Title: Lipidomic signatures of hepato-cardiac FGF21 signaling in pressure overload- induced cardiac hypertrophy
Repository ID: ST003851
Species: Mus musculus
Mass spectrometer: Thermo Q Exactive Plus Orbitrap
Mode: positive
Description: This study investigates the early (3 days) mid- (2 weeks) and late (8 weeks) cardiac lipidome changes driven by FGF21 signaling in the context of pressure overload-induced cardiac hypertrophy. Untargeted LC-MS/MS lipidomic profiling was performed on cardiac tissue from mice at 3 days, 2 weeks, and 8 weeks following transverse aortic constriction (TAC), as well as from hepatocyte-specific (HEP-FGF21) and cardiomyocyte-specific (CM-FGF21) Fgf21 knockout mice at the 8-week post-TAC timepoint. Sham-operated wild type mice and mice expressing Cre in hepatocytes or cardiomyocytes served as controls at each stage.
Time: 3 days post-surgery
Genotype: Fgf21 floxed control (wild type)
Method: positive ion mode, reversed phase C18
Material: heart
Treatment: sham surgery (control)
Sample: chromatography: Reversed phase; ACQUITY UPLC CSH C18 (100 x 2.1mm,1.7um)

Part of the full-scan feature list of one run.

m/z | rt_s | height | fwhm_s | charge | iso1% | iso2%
865.6783 | 676 | 1.7e5 | 14 | - | - | -
866.6827 | 676 | 1.6e5 | 9 | - | - | -
879.6930 | 676 | 1.2e5 | 13 | 1 | 63 | -
804.5514 | 676 | 1.0e5 | 21 | 1 | 62 | -
510.2973 | 676 | 7.5e4 | 9 | - | - | -
800.5553 | 677 | 7.8e5 | 24 | 1 | 51 | -
790.5731 | 677 | 6.9e5 | 19 | 1 | 54 | -
817.6907 | 677 | 3.3e5 | 11 | 1 | 44 | -
741.6280 | 677 | 1.9e5 | 9 | 1 | 44 | -
195.1225 | 677 | 1.6e5 | 33 | - | - | -
486.4066 | 677 | 9.8e4 | 8 | - | - | -
782.1198 | 677 | 8.7e4 | 16 | - | - | -
1161.4360 | 677 | 7.8e4 | 9 | - | - | -
761.6281 | 678 | 1.8e6 | 8 | - | - | -
797.5921 | 678 | 4.1e5 | 24 | 1 | 47 | 17
576.5710 | 678 | 3.6e5 | 16 | 1 | 40 | -
884.6127 | 678 | 2.8e5 | 21 | - | - | -
710.5711 | 678 | 2.0e5 | 12 | 1 | 53 | -
805.6289 | 678 | 1.3e5 | 20 | - | - | -
918.6857 | 678 | 9.9e4 | 12 | 1 | 70 | -
900.5854 | 678 | 7.3e4 | 8 | - | - | -
723.1755 | 679 | 7.5e4 | 22 | - | - | -
802.5601 | 680 | 9.7e4 | 17 | - | - | -
846.6368 | 680 | 8.3e4 | 12 | - | - | -
804.5893 | 681 | 2.7e5 | 15 | 1 | 52 | -
791.6621 | 681 | 8.5e4 | 14 | - | - | -
809.5884 | 682 | 1.6e5 | 19 | - | - | -
723.5108 | 682 | 1.1e5 | 17 | - | - | -
543.1345 | 682 | 9.4e4 | 6 | - | - | -
798.6364 | 683 | 3.3e5 | 20 | - | - | -
830.6739 | 683 | 1.6e5 | 17 | 1 | 54 | -
195.1225 | 684 | 1.5e5 | 10 | - | - | -
794.6028 | 685 | 3.3e5 | 33 | - | - | -
808.5845 | 685 | 2.8e5 | 18 | - | - | -
724.6089 | 685 | 1.3e5 | 17 | 1 | 45 | -
806.6367 | 685 | 1.8e5 | 17 | - | - | -
732.5911 | 685 | 9.0e4 | 20 | - | - | -
783.1002 | 685 | 8.8e4 | 10 | 1 | 68 | -
799.6395 | 686 | 1.7e5 | 23 | - | - | -
542.6323 | 686 | 7.3e4 | 8 | - | - | -
820.6530 | 687 | 1.4e6 | 16 | 1 | 47 | 11
704.5594 | 687 | 2.7e5 | 21 | 1 | 49 | -
723.8456 | 687 | 7.5e4 | 10 | - | - | -
721.5071 | 688 | 7.7e4 | 25 | - | - | -
795.6060 | 689 | 1.6e5 | 33 | - | - | -
869.5590 | 689 | 1.3e5 | 11 | 1 | 59 | -
634.5404 | 690 | 4.5e5 | 12 | 1 | 43 | -
852.5692 | 690 | 1.3e5 | 8 | 1 | 45 | -
895.7101 | 691 | 8.1e4 | 15 | - | - | -
798.0884 | 693 | 8.8e4 | 13 | - | - | -
714.6026 | 693 | 8.8e4 | 10 | - | - | -
691.5275 | 693 | 8.1e4 | 8 | - | - | -
195.1224 | 694 | 1.6e5 | 3 | - | - | -
180.1380 | 694 | 1.2e5 | 75 | - | - | -
769.5807 | 694 | 8.4e4 | 8 | - | - | -
182.1902 | 694 | 7.5e4 | 157 | - | - | -
165.1466 | 694 | 7.1e4 | 140 | - | - | -
865.6506 | 695 | 5.9e5 | 16 | 1 | 31 | 10
786.5845 | 695 | 2.0e5 | 8 | - | - | -
687.5754 | 696 | 3.9e5 | 13 | 1 | 18 | -
240.2430 | 696 | 2.0e5 | 186 | - | - | -
195.1222 | 696 | 1.5e5 | 6 | - | - | -
772.5232 | 696 | 1.2e5 | 15 | - | - | -
834.6349 | 696 | 7.1e4 | 10 | - | - | -
164.1432 | 697 | 4.3e5 | 237 | - | - | -
768.5765 | 697 | 1.3e5 | 11 | - | - | -
184.0731 | 699 | 1.1e6 | 6 | - | - | -
1490.1502 | 699 | 1.7e5 | 11 | 1 | 83 | 45
849.6207 | 699 | 8.8e4 | 13 | - | - | -
876.6475 | 699 | 7.5e4 | 15 | 1 | 88 | -
750.5413 | 700 | 9.2e5 | 12 | 1 | 41 | -
833.6501 | 700 | 7.4e5 | 15 | 1 | 45 | 16
572.3996 | 700 | 1.9e5 | 15 | - | - | -
587.5391 | 700 | 1.5e5 | 12 | 1 | 30 | -
914.6623 | 700 | 1.3e5 | 13 | 1 | 51 | -
665.5112 | 700 | 1.1e5 | 13 | 1 | 62 | -
829.6793 | 700 | 1.1e5 | 13 | - | - | -
922.7298 | 700 | 1.1e5 | 27 | - | - | -
643.5293 | 700 | 9.5e4 | 12 | - | - | -
660.5561 | 701 | 1.4e6 | 11 | 1 | 48 | 9
815.6604 | 701 | 1.9e5 | 11 | 1 | 50 | -
195.1224 | 701 | 1.6e5 | 9 | - | - | -
478.2921 | 701 | 1.2e5 | 10 | - | - | -
1487.1859 | 701 | 8.4e4 | 10 | 1 | 53 | -
1482.1227 | 701 | 7.9e4 | 9 | 1 | 81 | -
850.6309 | 702 | 7.8e5 | 17 | 1 | 54 | -
1456.1076 | 702 | 2.3e5 | 9 | 1 | 104 | 45
300.2011 | 702 | 1.5e5 | 267 | - | - | -
688.5889 | 702 | 1.1e5 | 12 | 1 | 59 | -
760.5867 | 703 | 4.9e5 | 53 | 1 | 53 | -
184.0731 | 703 | 1.4e6 | 11 | - | - | -
758.6059 | 703 | 1.6e5 | 16 | - | - | -
743.6130 | 703 | 1.0e5 | 19 | - | - | -
460.2815 | 703 | 8.7e4 | 12 | - | - | -
573.0683 | 703 | 8.3e4 | 12 | - | - | -
758.5699 | 704 | 5.5e5 | 16 | - | - | -
792.6263 | 705 | 5.7e5 | 25 | 1 | 18 | -
858.0949 | 705 | 1.3e5 | 14 | 2 | 127 | -
647.5033 | 705 | 1.2e5 | 25 | - | - | -
852.6362 | 706 | 1.3e5 | 16 | - | - | -
759.5741 | 707 | 2.8e5 | 16 | - | - | -
742.6114 | 707 | 2.0e5 | 23 | - | - | -
847.6544 | 707 | 1.5e5 | 25 | - | - | -
808.6360 | 708 | 5.8e5 | 20 | 1 | 29 | -
572.7342 | 708 | 1.4e5 | 15 | - | - | -
185.0764 | 708 | 8.2e4 | 28 | - | - | -
809.1150 | 708 | 7.6e4 | 15 | 2 | 108 | -
786.6417 | 708 | 1.8e6 | 12 | 1 | 39 | -
832.6524 | 708 | 3.3e5 | 27 | - | - | -
826.6306 | 708 | 2.9e5 | 16 | 1 | 45 | -
550.6280 | 708 | 2.6e5 | 21 | - | - | -
799.6051 | 708 | 8.2e4 | 14 | 2 | 112 | -
1205.4049 | 708 | 7.3e4 | 8 | - | - | -
197.2774 | 708 | 7.0e4 | 5 | - | - | -
856.6406 | 709 | 1.7e5 | 17 | 1 | 54 | -
1235.7489 | 709 | 9.0e4 | 30 | 1 | 85 | -
806.6026 | 709 | 8.5e4 | 11 | - | - | -
767.5798 | 709 | 7.2e4 | 17 | - | - | -
812.6010 | 710 | 4.9e5 | 34 | - | - | -
195.1224 | 710 | 1.6e5 | 5 | - | - | -
811.0970 | 710 | 1.6e5 | 20 | - | - | -
1252.7757 | 710 | 1.3e5 | 28 | 1 | 77 | -
823.6074 | 710 | 1.1e5 | 11 | - | - | -
677.4653 | 710 | 8.5e4 | 14 | - | - | -
816.5898 | 710 | 7.3e4 | 15 | - | - | -
790.5734 | 711 | 1.6e6 | 13 | 1 | 58 | 15
807.6325 | 711 | 1.2e6 | 18 | - | - | -
812.5550 | 711 | 1.4e5 | 13 | 1 | 51 | -
1204.9033 | 711 | 9.3e4 | 17 | - | - | -
891.5380 | 711 | 8.6e4 | 33 | 1 | 59 | -
602.5864 | 711 | 8.2e4 | 17 | - | - | -
802.5702 | 712 | 1.9e5 | 17 | 1 | 46 | -
826.5713 | 713 | 4.7e5 | 32 | 1 | 43 | -
551.6314 | 713 | 1.1e5 | 20 | - | - | -
813.6036 | 713 | 7.3e4 | 32 | - | - | -
735.6087 | 713 | 1.3e5 | 22 | - | - | -
921.7250 | 715 | 1.5e5 | 30 | - | - | -
848.6530 | 716 | 1.0e5 | 20 | - | - | -
653.6555 | 717 | 3.4e5 | 10 | 1 | 54 | -
212.2118 | 717 | 2.5e5 | 322 | - | - | -
878.5855 | 717 | 1.6e5 | 39 | 1 | 48 | -
808.5827 | 717 | 1.2e5 | 39 | - | - | -
1376.1405 | 717 | 1.0e5 | 7 | 1 | 76 | -
686.5720 | 718 | 1.5e6 | 12 | 1 | 48 | 11
610.5881 | 718 | 3.3e5 | 9 | 1 | 41 | -
667.6710 | 718 | 3.2e5 | 10 | 1 | 40 | -
734.6058 | 718 | 2.6e5 | 22 | - | - | -
625.6241 | 718 | 1.4e5 | 11 | 1 | 37 | -
669.5457 | 718 | 8.1e4 | 14 | - | - | -
588.5322 | 718 | 5.2e5 | 10 | 1 | 41 | -
624.6036 | 718 | 3.7e5 | 9 | 1 | 38 | -
770.5704 | 718 | 3.2e5 | 12 | 1 | 43 | -
818.5655 | 718 | 2.8e5 | 14 | 1 | 55 | -
728.6185 | 718 | 9.8e4 | 9 | 1 | 49 | -
691.5272 | 719 | 2.6e5 | 9 | 1 | 44 | -
714.6031 | 719 | 2.0e5 | 9 | 1 | 57 | -
751.8431 | 719 | 9.9e4 | 23 | 3 | 134 | -
895.5758 | 720 | 2.0e5 | 28 | - | - | -
195.1225 | 720 | 1.6e5 | 15 | - | - | -
868.5567 | 720 | 7.6e4 | 34 | 1 | 68 | -
846.6000 | 721 | 1.4e5 | 13 | 1 | 65 | -
564.3840 | 721 | 9.3e4 | 22 | - | - | -
723.5108 | 721 | 8.2e4 | 13 | - | - | -
842.5669 | 722 | 3.3e5 | 13 | 1 | 53 | -
896.5796 | 723 | 1.1e5 | 22 | - | - | -
638.5723 | 727 | 1.7e5 | 11 | - | - | -
861.6174 | 727 | 8.7e4 | 19 | - | - | -
610.5412 | 728 | 1.7e6 | 11 | 1 | 40 | 7
313.2733 | 728 | 2.1e5 | 14 | 1 | 19 | -
615.4963 | 729 | 1.2e6 | 10 | 1 | 39 | 8
575.5036 | 729 | 1.0e5 | 13 | 1 | 41 | -
631.4701 | 729 | 2.7e5 | 10 | 1 | 38 | -
639.5757 | 729 | 7.6e4 | 11 | - | - | -
860.6138 | 730 | 1.6e5 | 19 | - | - | -
652.5878 | 730 | 9.7e4 | 10 | - | - | -
158.1650 | 731 | 7.2e4 | 163 | - | - | -
672.5562 | 733 | 7.5e4 | 9 | - | - | -
864.6475 | 734 | 7.8e5 | 26 | 1 | 54 | 14
774.5410 | 734 | 7.4e4 | 27 | - | - | -
742.5361 | 736 | 3.2e5 | 14 | 1 | 48 | -
804.5904 | 737 | 3.8e5 | 15 | 1 | 54 | 13
680.5823 | 737 | 8.1e4 | 14 | - | - | -
764.5202 | 738 | 9.6e4 | 16 | - | - | -
372.2222 | 738 | 9.2e4 | 232 | - | - | -
872.6849 | 739 | 2.6e5 | 13 | 1 | 54 | 19
836.6137 | 740 | 1.1e6 | 25 | 1 | 50 | -
823.6069 | 740 | 8.1e4 | 18 | - | - | -
921.5917 | 740 | 7.7e4 | 22 | 1 | 58 | -
798.6375 | 741 | 1.7e5 | 40 | - | - | -
852.5875 | 741 | 8.5e4 | 19 | 1 | 52 | -
800.5567 | 742 | 3.1e5 | 18 | - | - | -
195.1225 | 742 | 1.5e5 | 12 | - | - | -
364.2323 | 742 | 1.4e5 | 172 | - | - | -
663.5656 | 744 | 8.8e4 | 11 | - | - | -
388.2114 | 744 | 7.1e4 | 105 | - | - | -
801.5598 | 745 | 1.4e5 | 16 | - | - | -
712.5877 | 745 | 8.3e4 | 12 | - | - | -
706.6347 | 745 | 7.8e4 | 12 | - | - | -
793.5941 | 745 | 7.5e4 | 18 | - | - | -
657.4855 | 747 | 7.0e5 | 12 | 1 | 41 | -
601.5193 | 747 | 2.2e5 | 11 | 1 | 43 | -
178.1224 | 747 | 2.2e5 | 186 | - | - | -
799.6410 | 747 | 8.8e4 | 37 | - | - | -
664.5875 | 747 | 6.5e5 | 10 | 1 | 43 | 10
678.6031 | 747 | 3.3e5 | 11 | 1 | 45 | -
339.2888 | 747 | 2.5e5 | 10 | 1 | 23 | -
720.6502 | 747 | 2.0e5 | 11 | 1 | 45 | -
756.6352 | 748 | 3.5e5 | 11 | 1 | 49 | 14
637.6074 | 748 | 2.8e5 | 11 | 1 | 27 | -
337.2730 | 748 | 2.6e5 | 13 | 1 | 19 | -
619.5298 | 748 | 1.9e5 | 11 | 1 | 44 | -
1233.0705 | 748 | 1.1e5 | 8 | 1 | 101 | 41
352.2325 | 748 | 1.1e5 | 87 | - | - | -
614.5486 | 749 | 1.4e6 | 10 | 1 | 38 | 9
679.6713 | 749 | 6.0e5 | 10 | 1 | 49 | 10
778.6160 | 749 | 3.6e5 | 11 | 1 | 45 | 17
738.6241 | 749 | 9.8e4 | 11 | 1 | 51 | -
650.6195 | 750 | 8.9e5 | 11 | 1 | 40 | 8
693.6869 | 750 | 4.8e5 | 10 | 1 | 51 | 14
651.6398 | 750 | 2.0e5 | 10 | 1 | 44 | -
795.6353 | 750 | 1.3e5 | 19 | - | - | -
665.6553 | 750 | 1.2e5 | 10 | - | - | -
630.5222 | 751 | 1.1e5 | 10 | - | - | -
636.6036 | 752 | 6.4e5 | 11 | - | - | -
808.5862 | 752 | 3.3e5 | 16 | 1 | 54 | -
783.6358 | 752 | 1.0e5 | 17 | - | - | -
754.5752 | 752 | 6.8e5 | 16 | 1 | 45 | 12
618.5821 | 752 | 9.0e4 | 13 | - | - | -
761.6538 | 754 | 8.0e5 | 18 | 1 | 46 | 12
624.2365 | 756 | 1.8e5 | 12 | 1 | 49 | 34
814.5980 | 757 | 2.0e5 | 9 | 1 | 44 | -
195.1226 | 757 | 1.6e5 | 14 | - | - | -
768.5520 | 759 | 1.2e6 | 16 | 1 | 45 | 10
846.6370 | 759 | 3.3e5 | 37 | - | - | -
790.5341 | 759 | 3.1e5 | 17 | 1 | 46 | -
872.6533 | 759 | 1.4e5 | 22 | 1 | 53 | -
473.2645 | 759 | 1.4e5 | 82 | 1 | 37 | -
660.5569 | 759 | 1.3e5 | 11 | 1 | 40 | -
605.5507 | 759 | 1.3e5 | 16 | 1 | 41 | -
833.6742 | 759 | 1.1e5 | 15 | 1 | 47 | -
847.6906 | 759 | 8.1e4 | 16 | 1 | 54 | -
847.6406 | 763 | 1.7e5 | 39 | - | - | -
773.5897 | 765 | 2.7e5 | 15 | 1 | 25 | -
195.1226 | 766 | 1.4e5 | 9 | - | - | -
239.2245 | 766 | 9.3e4 | 62 | - | - | -
225.2089 | 767 | 2.0e5 | 79 | - | - | -
211.1934 | 769 | 1.7e5 | 58 | - | - | -
1359.8497 | 770 | 1.1e5 | 12 | 1 | 77 | -
284.2063 | 770 | 8.1e4 | 111 | - | - | -
822.6539 | 775 | 1.0e5 | 12 | - | - | -
667.5274 | 775 | 7.4e4 | 8 | - | - | -
614.5482 | 776 | 9.0e4 | 9 | - | - | -
666.6400 | 777 | 1.0e6 | 13 | 1 | 44 | 12
592.5665 | 778 | 5.6e5 | 10 | 1 | 42 | -
574.5558 | 778 | 3.2e5 | 10 | 1 | 42 | -
855.6608 | 778 | 2.5e5 | 12 | 1 | 71 | -
195.1225 | 778 | 1.6e5 | 73 | - | - | -
833.6053 | 778 | 1.2e5 | 10 | - | - | -
1311.8515 | 778 | 8.4e4 | 10 | 1 | 58 | -
796.5854 | 779 | 1.0e6 | 14 | 1 | 50 | 14
856.6809 | 779 | 6.7e5 | 12 | 1 | 58 | 18
793.6124 | 779 | 4.4e5 | 11 | 1 | 51 | -
869.6763 | 779 | 4.1e5 | 11 | 1 | 58 | 20
828.6500 | 779 | 3.6e5 | 11 | - | - | -
898.7280 | 779 | 2.7e5 | 11 | 1 | 71 | 21
912.7437 | 779 | 1.8e5 | 12 | 1 | 71 | -
818.5677 | 779 | 1.4e5 | 21 | 1 | 48 | -
1333.8331 | 779 | 1.4e5 | 10 | 1 | 73 | -
650.6197 | 779 | 1.0e5 | 8 | - | - | -
880.6124 | 779 | 9.3e4 | 10 | - | - | -
636.6041 | 779 | 7.5e4 | 8 | - | - | -
870.6966 | 780 | 3.6e5 | 11 | 1 | 64 | 24
884.7120 | 780 | 8.5e4 | 11 | - | - | -
197.0806 | 780 | 7.9e4 | 14 | - | - | -
171.1853 | 781 | 1.1e6 | 262 | - | - | -
644.5975 | 781 | 1.7e5 | 12 | - | - | -
636.5563 | 781 | 1.7e5 | 21 | 1 | 49 | -
782.6498 | 781 | 7.8e4 | 5 | - | - | -
330.2271 | 781 | 7.7e4 | 109 | - | - | -
876.6476 | 782 | 3.8e5 | 13 | 1 | 55 | -
354.2844 | 782 | 2.9e5 | 190 | - | - | -
822.6012 | 782 | 2.3e5 | 16 | 1 | 59 | -
853.6761 | 782 | 2.0e5 | 10 | 1 | 57 | -
696.6498 | 782 | 1.3e5 | 22 | 1 | 56 | -
902.6631 | 782 | 1.1e5 | 20 | - | - | -
420.2587 | 782 | 9.3e4 | 94 | - | - | -
772.5869 | 784 | 1.5e6 | 12 | - | - | -
805.6789 | 784 | 1.4e6 | 10 | 1 | 51 | 14
813.6840 | 784 | 1.0e6 | 13 | 1 | 48 | -
794.5673 | 784 | 2.5e5 | 10 | 1 | 45 | -
613.6787 | 784 | 2.0e5 | 11 | - | - | -
460.2687 | 784 | 1.8e5 | 92 | - | - | -
613.9290 | 784 | 1.3e5 | 11 | - | - | -
590.5868 | 784 | 8.0e4 | 7 | - | - | -
327.0077 | 784 | 7.7e4 | 169 | - | - | -
599.5032 | 786 | 1.2e6 | 13 | 1 | 41 | -
1204.7765 | 786 | 7.5e5 | 13 | 1 | 67 | 26
1187.7495 | 786 | 6.0e5 | 13 | 1 | 70 | 29
610.6242 | 786 | 3.5e5 | 25 | 1 | 45 | -
756.5910 | 786 | 3.2e5 | 7 | 1 | 43 | -
1209.7318 | 786 | 3.1e5 | 13 | - | - | -
623.6195 | 786 | 2.4e5 | 21 | - | - | -
424.3627 | 786 | 1.9e5 | 32 | - | - | -
562.4028 | 786 | 8.2e4 | 13 | - | - | -
275.2769 | 786 | 7.5e4 | 100 | - | - | -
806.5699 | 788 | 1.9e6 | 38 | 1 | 58 | 17
662.5717 | 788 | 1.6e6 | 8 | 1 | 40 | 16
746.6062 | 788 | 1.5e6 | 15 | 1 | 40 | -
565.5664 | 788 | 1.5e6 | 18 | 1 | 41 | 8
872.6780 | 788 | 3.8e5 | 8 | - | - | -
798.6014 | 788 | 3.3e5 | 8 | - | - | -
1169.7399 | 788 | 2.7e5 | 11 | 1 | 86 | -
468.3890 | 788 | 1.6e5 | 158 | - | - | -
512.4156 | 788 | 1.6e5 | 105 | - | - | -
614.4837 | 788 | 1.4e5 | 24 | - | - | -
214.2275 | 788 | 1.3e5 | 246 | - | - | -
600.4679 | 788 | 1.0e5 | 19 | - | - | -
326.3777 | 788 | 8.3e4 | 27 | - | - | -
658.5104 | 788 | 8.1e4 | 16 | - | - | -
380.3365 | 788 | 8.0e4 | 92 | - | - | -
529.4135 | 788 | 7.4e4 | 15 | - | - | -
272.2580 | 788 | 7.2e4 | 85 | - | - | -
652.6715 | 790 | 1.9e6 | 21 | 1 | 52 | 9
762.6015 | 790 | 1.6e6 | 18 | 1 | 50 | 11
666.6870 | 790 | 1.2e6 | 14 | 1 | 42 | 12
825.6827 | 790 | 9.3e5 | 10 | 1 | 58 | -
824.6519 | 790 | 8.8e5 | 10 | - | - | -
874.6479 | 790 | 6.3e5 | 8 | 1 | 61 | -
782.5698 | 790 | 4.9e5 | 33 | 1 | 44 | -
742.5745 | 790 | 3.7e5 | 6 | - | - | -
811.6676 | 790 | 3.7e5 | 16 | 1 | 53 | -
570.4573 | 790 | 2.0e5 | 22 | - | - | -
720.5905 | 790 | 1.9e5 | 26 | 1 | 49 | -
768.5908 | 790 | 1.9e5 | 8 | - | - | -
408.3678 | 790 | 9.4e4 | 30 | - | - | -
444.2952 | 790 | 8.2e4 | 96 | - | - | -
810.5998 | 792 | 1.7e6 | 21 | 1 | 55 | 14
759.6379 | 792 | 1.7e6 | 19 | 1 | 50 | 8
891.6937 | 792 | 1.7e6 | 6 | - | - | -
786.6010 | 792 | 1.2e6 | 21 | 1 | 49 | -
785.6530 | 792 | 1.1e6 | 15 | 1 | 42 | -
864.6464 | 792 | 8.7e5 | 8 | 1 | 62 | -
734.5696 | 792 | 6.6e5 | 23 | 1 | 40 | -
906.7122 | 792 | 5.2e5 | 8 | - | - | -
758.5699 | 792 | 4.1e5 | 27 | 1 | 47 | -
860.6842 | 792 | 3.9e5 | 10 | - | - | -
482.4047 | 792 | 3.2e5 | 25 | - | - | -
502.3156 | 792 | 3.1e5 | 25 | 1 | 32 | -
790.5746 | 792 | 3.1e5 | 21 | 1 | 50 | -
818.6408 | 792 | 2.9e5 | 14 | 1 | 61 | -
792.5904 | 792 | 2.7e5 | 30 | 1 | 40 | -
846.6686 | 792 | 2.7e5 | 16 | 1 | 48 | -
438.3783 | 792 | 2.5e5 | 29 | 1 | 29 | -
893.7048 | 792 | 2.3e5 | 16 | - | - | -
526.4313 | 792 | 2.3e5 | 86 | - | - | -
496.4201 | 792 | 1.8e5 | 24 | - | - | -
892.6534 | 792 | 1.8e5 | 12 | - | - | -
452.3939 | 792 | 1.8e5 | 33 | - | - | -
864.6241 | 792 | 1.7e5 | 8 | - | - | -
540.4469 | 792 | 1.4e5 | 45 | - | - | -
284.3306 | 792 | 1.3e5 | 110 | - | - | -
820.6208 | 792 | 1.2e5 | 23 | - | - | -
334.1853 | 792 | 9.7e4 | 31 | - | - | -
584.4731 | 792 | 9.4e4 | 26 | - | - | -
384.2740 | 792 | 8.2e4 | 56 | - | - | -
400.2689 | 792 | 7.6e4 | 80 | - | - | -
764.5252 | 792 | 7.6e4 | 22 | - | - | -
840.6472 | 794 | 1.5e6 | 18 | 1 | 48 | 14
826.5711 | 794 | 1.3e6 | 10 | 1 | 53 | -
822.6352 | 794 | 8.1e5 | 8 | 1 | 56 | -
792.5537 | 794 | 4.1e5 | 26 | 1 | 64 | -
430.3885 | 794 | 1.7e5 | 30 | - | - | -
270.3150 | 794 | 1.3e5 | 122 | - | - | -
372.3465 | 794 | 9.5e4 | 27 | - | - | -
458.4199 | 794 | 8.6e4 | 22 | - | - | -
472.4355 | 794 | 8.3e4 | 22 | - | - | -
356.2427 | 794 | 7.4e4 | 87 | - | - | -
408.2952 | 794 | 7.3e4 | 87 | - | - | -
612.5924 | 796 | 1.5e6 | 6 | - | - | -
866.6627 | 796 | 8.4e5 | 20 | 1 | 52 | 14
341.3043 | 796 | 6.6e5 | 8 | - | - | -
821.6494 | 796 | 3.9e5 | 10 | - | - | -
568.5661 | 796 | 3.6e5 | 8 | - | - | -
770.6039 | 796 | 2.9e5 | 10 | - | - | -
478.3886 | 796 | 2.4e5 | 22 | 1 | 36 | -
852.6471 | 796 | 2.3e5 | 12 | 1 | 52 | -
385.2729 | 796 | 1.6e5 | 16 | - | - | -
378.2481 | 796 | 1.2e5 | 86 | - | - | -
878.6629 | 796 | 1.2e5 | 8 | - | - | -
459.4746 | 796 | 9.1e4 | 34 | - | - | -
400.3779 | 796 | 8.8e4 | 18 | - | - | -
368.4244 | 798 | 7.9e5 | 104 | 1 | 28 | -
487.5061 | 798 | 1.8e5 | 26 | - | - | -
450.3571 | 798 | 1.6e5 | 28 | - | - | -
406.2795 | 798 | 1.3e5 | 85 | - | - | -
462.3058 | 798 | 1.3e5 | 86 | - | - | -
836.5430 | 798 | 1.1e5 | 43 | - | - | -
392.2637 | 798 | 1.1e5 | 87 | - | - | -
695.4994 | 798 | 1.1e5 | 41 | - | - | -
420.2952 | 798 | 1.0e5 | 82 | - | - | -
